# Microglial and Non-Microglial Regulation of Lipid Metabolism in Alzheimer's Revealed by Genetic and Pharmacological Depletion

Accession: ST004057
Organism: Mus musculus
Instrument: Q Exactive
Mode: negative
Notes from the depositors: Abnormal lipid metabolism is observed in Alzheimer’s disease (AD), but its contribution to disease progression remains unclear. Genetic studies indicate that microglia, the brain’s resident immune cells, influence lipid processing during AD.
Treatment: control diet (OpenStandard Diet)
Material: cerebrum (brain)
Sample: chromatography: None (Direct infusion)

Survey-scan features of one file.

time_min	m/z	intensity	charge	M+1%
3.09	990.921	2.5e4	-	-
3.12	777.559	2.8e4	-	-
3.12	614.304	2.5e4	-	-
3.13	815.561	2.8e4	-	-
3.14	596.590	2.9e4	-	-
3.14	973.548	2.8e4	-	-
3.14	552.271	2.8e4	-	-
3.14	812.442	2.7e4	-	-
3.14	721.335	2.6e4	-	-
3.15	721.519	2.6e4	-	-
3.15	724.942	2.4e4	-	-
3.16	892.946	2.8e4	-	-
3.16	823.529	2.6e4	-	-
3.16	846.648	2.6e4	-	-
3.17	929.621	2.8e4	-	-
3.17	774.961	2.0e4	-	-
3.17	871.947	2.0e4	-	-
3.18	776.435	2.9e4	-	-
3.18	835.486	2.9e4	-	-
3.18	896.979	2.7e4	-	-
3.18	594.411	2.5e4	-	-
3.19	668.961	2.6e4	-	-
3.21	552.271	2.9e4	-	-
3.21	908.940	2.7e4	-	-
3.21	855.499	2.6e4	-	-
3.22	866.590	2.9e4	-	-
3.23	880.633	2.7e4	-	-
3.23	666.540	2.2e4	-	-
3.23	948.859	2.1e4	-	-
3.23	853.576	2.7e4	-	-
3.23	578.240	2.2e4	-	-
3.24	924.924	2.6e4	-	-
3.25	754.572	2.8e4	-	-
3.26	724.448	2.8e4	-	-
3.26	793.435	2.6e4	-	-
3.26	887.607	2.2e4	-	-
3.27	610.539	2.7e4	-	-
3.27	751.503	2.5e4	-	-
3.27	553.185	2.1e4	-	-
3.29	743.439	2.9e4	-	-
3.29	638.294	2.9e4	-	-
3.29	842.948	2.3e4	-	-
3.30	861.545	2.3e4	-	-
3.30	759.534	1.9e4	-	-
3.31	876.621	2.5e4	-	-
3.31	752.011	2.4e4	-	-
3.32	666.540	1.9e4	-	-
3.33	841.499	2.9e4	-	-
3.33	859.930	2.8e4	-	-
3.33	713.993	2.5e4	-	-
3.33	993.924	2.4e4	-	-
3.34	576.469	2.0e4	-	-
3.37	736.391	2.9e4	-	-
3.37	876.428	2.6e4	-	-
3.37	861.942	2.6e4	-	-
3.37	678.463	2.3e4	-	-
3.37	751.503	2.2e4	-	-
3.38	769.390	3.0e4	-	-
3.38	845.563	2.9e4	-	-
3.38	777.575	2.8e4	-	-
3.38	770.503	2.6e4	-	-
3.38	805.471	2.6e4	-	-
3.38	713.491	2.5e4	-	-
3.38	929.620	2.3e4	-	-
3.38	567.272	2.1e4	-	-
3.39	602.507	2.6e4	-	-
3.39	667.942	2.5e4	-	-
3.39	756.934	2.5e4	-	-
3.39	594.411	2.3e4	-	-
3.39	742.955	2.3e4	-	-
3.40	621.599	3.0e4	-	-
3.40	559.471	2.9e4	-	-
3.40	779.576	2.8e4	-	-
3.40	657.503	2.6e4	-	-
3.40	824.933	2.6e4	-	-
3.41	890.929	2.6e4	-	-
3.41	902.950	2.5e4	-	-
3.41	824.958	2.3e4	-	-
3.43	611.285	2.8e4	-	-
3.43	973.834	2.5e4	-	-
3.43	682.534	2.2e4	-	-
3.44	971.764	2.8e4	-	-
3.44	720.469	2.6e4	-	-
3.44	743.439	2.5e4	-	-
3.44	688.549	2.4e4	-	-
3.44	726.438	2.7e4	-	-
3.45	842.948	2.7e4	-	-
3.45	759.534	2.1e4	-	-
3.46	576.446	2.7e4	-	-
3.46	680.955	2.2e4	-	-
3.48	835.486	2.7e4	-	-
3.48	610.539	2.7e4	-	-
3.48	871.946	2.6e4	-	-
3.49	578.240	2.6e4	-	-
3.49	846.647	2.6e4	-	-
3.49	621.600	2.5e4	-	-
3.50	724.430	2.9e4	-	-
3.50	567.444	2.7e4	2	96
3.50	681.354	2.5e4	-	-
3.50	620.959	2.4e4	-	-
3.50	823.530	2.4e4	-	-
3.51	724.448	2.9e4	-	-
3.51	666.540	2.9e4	-	-
3.51	880.633	2.7e4	-	-
3.51	777.574	2.5e4	-	-
3.51	768.543	2.6e4	-	-
3.52	614.303	2.7e4	-	-
3.52	576.469	2.3e4	-	-
3.53	796.985	2.8e4	-	-
3.54	948.859	2.4e4	-	-
3.56	823.529	2.2e4	-	-
3.57	586.271	2.9e4	-	-
3.57	815.561	2.8e4	-	-
3.58	559.470	2.8e4	-	-
3.58	843.431	2.8e4	-	-
3.58	628.496	2.7e4	-	-
3.58	567.444	2.9e4	-	-
3.58	754.572	2.8e4	-	-
3.58	974.919	2.7e4	-	-
3.59	985.816	2.7e4	-	-
3.59	777.560	2.6e4	-	-
3.59	750.480	2.5e4	-	-
3.60	990.921	2.9e4	-	-
3.60	668.961	2.8e4	-	-
3.60	841.499	2.8e4	-	-
3.60	993.924	2.7e4	-	-
3.60	893.534	2.6e4	-	-
3.60	954.839	2.6e4	-	-
3.60	887.608	2.5e4	-	-
3.61	819.488	2.1e4	-	-
3.62	845.563	2.6e4	-	-
3.62	721.499	2.3e4	-	-
3.64	832.604	2.9e4	-	-
3.64	553.185	2.7e4	-	-
3.64	615.521	2.4e4	-	-
3.65	973.548	2.5e4	-	-
3.65	655.308	2.3e4	-	-
3.65	713.993	2.3e4	-	-
3.67	831.535	2.8e4	-	-
3.68	971.765	3.0e4	-	-
3.68	788.521	2.9e4	-	-
3.68	809.430	2.8e4	-	-
3.68	784.985	2.6e4	-	-
3.69	892.946	2.9e4	-	-
3.69	824.933	2.6e4	-	-
3.70	644.385	2.8e4	-	-
3.70	779.576	2.7e4	-	-
3.70	777.559	2.5e4	-	-
3.71	586.272	2.6e4	-	-
3.71	908.941	2.3e4	-	-
3.71	956.920	2.8e4	-	-
3.71	724.430	2.5e4	-	-
3.74	777.574	2.6e4	-	-
3.75	762.999	2.7e4	-	-
3.75	779.560	2.7e4	-	-
3.75	805.470	2.5e4	-	-
3.76	578.240	2.8e4	-	-
3.77	723.476	2.9e4	-	-
3.77	844.604	2.5e4	-	-
3.78	704.958	2.1e4	-	-
3.78	861.942	2.8e4	-	-
3.79	872.838	2.3e4	-	-
3.80	614.303	2.7e4	-	-
3.80	756.935	2.6e4	-	-
3.84	985.816	2.7e4	-	-
3.84	751.503	2.5e4	-	-
3.84	926.424	2.5e4	-	-
3.85	853.575	2.9e4	-	-
3.85	623.465	2.7e4	-	-
3.85	805.470	2.5e4	-	-
3.85	705.295	2.4e4	-	-
3.85	821.543	2.2e4	-	-
3.85	683.469	2.2e4	-	-
3.85	585.471	2.8e4	-	-
3.85	866.592	2.8e4	-	-
3.85	596.590	2.3e4	-	-
3.85	632.263	2.2e4	-	-
3.86	721.520	2.7e4	-	-
3.86	796.985	2.6e4	-	-
3.86	680.955	2.3e4	-	-
3.87	666.540	2.8e4	-	-
3.87	819.488	2.7e4	-	-
3.87	768.954	2.7e4	-	-
3.87	789.524	2.5e4	-	-
3.87	777.574	2.3e4	-	-
3.88	944.540	2.5e4	-	-
3.88	586.862	2.5e4	-	-
3.88	576.469	2.3e4	-	-
3.88	823.530	2.2e4	-	-
3.89	621.599	2.7e4	-	-
3.89	816.637	2.6e4	-	-
3.89	567.533	2.5e4	-	-
3.90	657.503	2.9e4	-	-
3.90	902.950	2.6e4	-	-
3.90	644.385	2.5e4	-	-
3.91	623.465	2.7e4	-	-
3.92	777.559	2.6e4	-	-
3.93	681.354	2.7e4	-	-
3.93	908.940	2.2e4	-	-
3.93	553.185	2.0e4	-	-
3.94	607.456	2.8e4	-	-
